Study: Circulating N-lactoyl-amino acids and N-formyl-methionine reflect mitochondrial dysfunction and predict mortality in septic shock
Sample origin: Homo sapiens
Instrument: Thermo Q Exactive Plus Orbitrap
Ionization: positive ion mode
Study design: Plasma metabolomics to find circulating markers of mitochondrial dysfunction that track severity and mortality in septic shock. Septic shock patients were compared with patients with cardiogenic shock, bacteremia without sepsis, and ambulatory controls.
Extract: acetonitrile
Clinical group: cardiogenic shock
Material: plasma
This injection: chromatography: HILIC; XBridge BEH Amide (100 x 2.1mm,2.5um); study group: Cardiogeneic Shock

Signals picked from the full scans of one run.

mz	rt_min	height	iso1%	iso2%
293.147	2.98	3.6e5	13	-
488.277	2.98	3.4e5	29	-
118.065	2.98	3.3e5	-	-
143.081	2.98	2.7e5	-	-
479.228	2.98	2.1e5	29	-
166.072	2.98	1.9e5	-	-
125.071	2.98	1.8e5	-	-
121.028	2.98	1.6e5	-	-
522.077	2.98	1.4e5	32	-
141.139	2.98	1.3e5	-	-
754.399	2.98	9.2e4	40	-
899.635	2.98	8.8e4	-	-
100.039	2.98	7.3e4	-	-
245.186	2.98	6.6e4	-	-
187.108	2.98	6.2e4	-	-
259.165	2.98	5.9e4	-	-
281.147	2.98	5.7e4	-	-
286.103	3.00	1.3e6	13	-
283.104	3.00	8.7e5	13	-
137.071	3.00	6.7e5	-	-
120.044	3.00	2.3e5	-	-
195.076	3.00	2.0e5	-	-
581.239	3.00	1.5e5	-	-
757.399	3.00	1.1e5	34	-
582.244	3.00	9.5e4	-	-
185.092	3.00	9.3e4	-	-
215.070	3.00	6.2e4	-	-
140.053	3.00	5.8e4	-	-
207.105	3.00	5.6e4	-	-
324.059	3.02	5.0e5	13	7
136.062	3.02	3.5e5	7	11
587.182	3.02	7.7e4	-	-
494.285	3.02	6.8e4	36	-
308.085	3.04	1.0e6	13	-
202.180	3.04	1.1e5	-	-
590.181	3.04	6.9e4	-	-
321.059	3.06	5.8e5	11	6
246.108	3.06	2.3e5	-	-
341.156	3.06	2.2e5	-	-
526.264	3.06	1.9e5	-	-
218.048	3.06	9.3e4	-	-
359.124	3.06	8.0e4	-	-
216.123	3.06	7.2e4	-	-
346.258	3.06	6.5e4	-	-
145.076	3.06	5.7e4	-	-
181.061	3.08	8.9e5	9	-
257.149	3.08	3.2e5	11	-
279.131	3.08	2.5e5	16	-
122.081	3.08	2.4e5	-	-
175.053	3.08	1.2e5	-	-
608.341	3.08	9.8e4	-	-
269.126	3.08	9.2e4	-	-
224.029	3.10	2.2e5	12	-
305.197	3.10	1.8e5	-	-
286.188	3.10	1.6e5	-	-
441.124	3.10	1.5e5	-	-
200.054	3.10	1.1e5	-	-
586.359	3.10	9.2e4	37	-
174.103	3.10	8.7e4	-	-
175.002	3.12	5.9e5	-	-
295.066	3.12	3.7e5	-	-
235.108	3.12	1.9e5	-	-
104.992	3.12	1.1e5	-	-
270.041	3.12	5.7e4	-	-
202.047	3.12	5.6e4	-	-
138.043	3.14	3.7e5	-	-
168.102	3.14	1.8e5	-	-
273.084	3.14	1.4e5	-	-
180.102	3.14	9.3e4	-	-
181.010	3.14	9.2e4	-	-
379.193	3.14	8.9e4	-	-
384.097	3.14	7.2e4	-	-
673.077	3.14	5.6e4	-	-
360.274	3.16	1.0e6	20	-
188.070	3.16	9.9e5	11	-
151.075	3.16	8.3e5	10	-
257.113	3.16	8.2e5	-	-
274.201	3.16	7.1e5	-	-
396.162	3.16	5.4e5	-	-
292.022	3.16	3.8e5	-	-
289.085	3.16	2.0e5	-	-
427.324	3.16	1.9e5	-	-
184.063	3.16	1.3e5	-	-
495.110	3.16	1.1e5	-	-
373.273	3.16	9.6e4	-	-
491.210	3.16	7.2e4	-	-
305.186	3.16	7.1e4	-	-
478.196	3.16	5.6e4	-	-
113.034	3.18	2.4e5	-	-
360.202	3.18	2.3e5	-	-
517.091	3.18	1.8e5	-	-
80.948	3.18	1.4e5	-	-
158.117	3.20	6.3e5	-	-
383.099	3.20	3.4e5	-	-
114.077	3.22	9.2e5	-	-
172.119	3.22	9.2e5	-	-
370.171	3.22	7.4e5	-	-
250.054	3.22	3.7e5	-	-
397.244	3.22	2.6e5	-	-
563.379	3.22	2.3e5	-	-
